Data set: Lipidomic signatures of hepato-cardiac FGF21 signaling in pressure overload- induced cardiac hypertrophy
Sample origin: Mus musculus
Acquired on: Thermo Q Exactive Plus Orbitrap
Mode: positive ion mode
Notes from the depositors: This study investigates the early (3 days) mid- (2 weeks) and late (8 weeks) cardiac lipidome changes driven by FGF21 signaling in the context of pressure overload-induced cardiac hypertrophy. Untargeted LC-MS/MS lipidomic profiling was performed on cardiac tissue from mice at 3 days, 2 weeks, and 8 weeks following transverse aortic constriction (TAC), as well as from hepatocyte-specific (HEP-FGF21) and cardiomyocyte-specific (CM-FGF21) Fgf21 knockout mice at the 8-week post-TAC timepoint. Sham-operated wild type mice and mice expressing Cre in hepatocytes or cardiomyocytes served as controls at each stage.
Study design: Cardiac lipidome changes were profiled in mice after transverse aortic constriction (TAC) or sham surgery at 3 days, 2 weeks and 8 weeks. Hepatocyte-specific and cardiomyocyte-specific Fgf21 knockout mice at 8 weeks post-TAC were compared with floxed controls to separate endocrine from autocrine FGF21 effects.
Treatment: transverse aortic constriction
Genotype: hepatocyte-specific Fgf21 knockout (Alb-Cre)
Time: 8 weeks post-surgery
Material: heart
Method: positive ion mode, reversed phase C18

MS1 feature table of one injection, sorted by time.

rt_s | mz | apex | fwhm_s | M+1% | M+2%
360 | 162.0914 | 5.2e5 | 23 | - | -
360 | 253.2272 | 4.7e5 | 17 | - | -
364 | 190.1592 | 5.7e5 | 19 | - | -
364 | 279.2372 | 5.3e5 | 15 | - | -
364 | 396.3321 | 4.8e5 | 18 | - | -
366 | 167.1261 | 1.1e6 | 21 | - | -
366 | 274.2276 | 5.4e5 | 19 | - | -
366 | 314.2225 | 4.9e5 | 33 | - | -
366 | 304.2382 | 4.9e5 | 8 | - | -
366 | 275.2118 | 4.8e5 | 17 | - | -
366 | 245.1941 | 4.6e5 | 39 | - | -
366 | 209.1843 | 4.4e5 | 39 | - | -
366 | 243.1856 | 4.1e5 | 30 | - | -
366 | 293.1858 | 3.6e5 | 17 | - | -
368 | 800.7252 | 9.1e5 | 54 | 54 | -
368 | 196.1527 | 8.9e5 | 23 | - | -
368 | 281.1859 | 6.4e5 | 33 | - | -
368 | 192.1231 | 6.3e5 | 27 | - | -
368 | 207.1686 | 5.8e5 | 97 | - | -
368 | 173.1286 | 5.1e5 | 23 | - | -
368 | 296.2331 | 5.1e5 | 15 | - | -
368 | 277.1546 | 5.0e5 | 14 | - | -
368 | 176.0708 | 5.0e5 | 33 | - | -
368 | 255.1814 | 4.9e5 | 14 | - | -
368 | 293.1970 | 4.7e5 | 22 | - | -
368 | 252.1819 | 4.4e5 | 33 | - | -
368 | 197.2014 | 4.4e5 | 10 | - | -
368 | 152.1265 | 4.0e5 | 17 | - | -
370 | 200.1395 | 5.6e5 | 26 | - | -
370 | 200.1838 | 5.1e5 | 19 | - | -
370 | 230.1500 | 4.9e5 | 41 | - | -
370 | 250.1550 | 4.8e5 | 10 | - | -
370 | 269.1971 | 4.7e5 | 14 | - | -
370 | 183.1212 | 4.7e5 | 58 | - | -
370 | 276.1706 | 4.2e5 | 12 | - | -
370 | 262.1550 | 4.0e5 | 25 | - | -
372 | 786.5036 | 7.6e5 | 8 | - | -
372 | 793.7218 | 6.4e5 | 10 | - | -
372 | 924.6476 | 4.2e5 | 8 | - | -
374 | 685.6250 | 1.1e6 | 54 | - | -
376 | 879.6027 | 1.0e6 | 8 | - | -
380 | 686.6291 | 5.4e5 | 17 | - | -
382 | 768.5934 | 9.4e5 | 10 | - | -
382 | 243.1857 | 4.2e5 | 8 | - | -
384 | 269.1761 | 4.0e5 | 16 | - | -
386 | 702.6237 | 5.2e5 | 35 | - | -
386 | 289.2022 | 4.4e5 | 10 | - | -
388 | 285.3343 | 4.2e5 | 15 | - | -
390 | 922.6384 | 7.9e5 | 8 | - | -
390 | 924.6471 | 3.9e5 | 11 | - | -
391 | 261.2424 | 5.1e5 | 58 | - | -
393 | 809.6087 | 1.1e6 | 8 | - | -
393 | 226.1203 | 7.3e5 | 21 | - | -
395 | 979.7228 | 5.7e5 | 10 | - | -
397 | 253.2274 | 3.9e5 | 25 | - | -
399 | 222.1680 | 6.3e5 | 33 | - | -
401 | 237.1234 | 4.3e5 | 31 | - | -
401 | 170.1370 | 3.4e5 | 15 | - | -
403 | 162.1123 | 4.5e5 | 17 | - | -
403 | 314.2225 | 4.1e5 | 14 | - | -
403 | 183.1574 | 4.1e5 | 17 | - | -
405 | 909.6343 | 1.2e6 | 13 | 67 | -
405 | 304.2383 | 4.4e5 | 21 | - | -
407 | 179.1373 | 5.8e5 | 62 | - | -
407 | 294.2651 | 5.2e5 | 34 | - | -
409 | 154.1421 | 4.8e5 | 29 | - | -
409 | 187.1231 | 4.3e5 | 37 | - | -
411 | 162.1117 | 5.4e5 | 34 | - | -
411 | 197.2015 | 4.1e5 | 13 | - | -
412 | 228.1786 | 5.4e5 | 29 | - | -
412 | 213.1679 | 5.0e5 | 75 | - | -
412 | 291.2543 | 5.0e5 | 9 | - | -
412 | 170.1653 | 4.7e5 | 31 | - | -
412 | 163.0867 | 4.0e5 | 25 | - | -
414 | 625.5201 | 8.1e5 | 9 | - | -
414 | 322.2125 | 4.3e5 | 27 | - | -
416 | 173.1076 | 5.2e5 | 111 | - | -
416 | 155.1545 | 4.7e5 | 29 | - | -
418 | 836.6099 | 1.0e6 | 8 | - | -
418 | 262.2005 | 5.3e5 | 19 | - | -
418 | 309.2172 | 4.5e5 | 9 | - | -
422 | 575.5041 | 9.9e5 | 8 | - | -
424 | 692.5601 | 1.1e6 | 11 | - | -
424 | 219.1687 | 9.9e5 | 65 | - | -
424 | 255.1815 | 6.0e5 | 53 | - | -
426 | 285.3344 | 5.5e5 | 60 | - | -
426 | 302.2226 | 5.4e5 | 34 | - | -
426 | 162.0915 | 5.3e5 | 73 | - | -
426 | 396.3321 | 4.7e5 | 59 | - | -
426 | 285.2365 | 4.7e5 | 17 | - | -
428 | 816.7198 | 1.0e6 | 42 | 54 | -
428 | 226.1550 | 9.5e5 | 63 | - | -
428 | 236.1869 | 8.5e5 | 65 | - | -
428 | 280.1656 | 5.8e5 | 40 | - | -
428 | 208.1527 | 4.6e5 | 46 | - | -
429 | 263.1866 | 1.2e6 | 65 | - | -
429 | 893.6394 | 1.2e6 | 7 | - | -
429 | 269.1859 | 1.1e6 | 79 | - | -
429 | 261.2073 | 8.5e5 | 65 | - | -
429 | 253.2273 | 5.9e5 | 48 | - | -
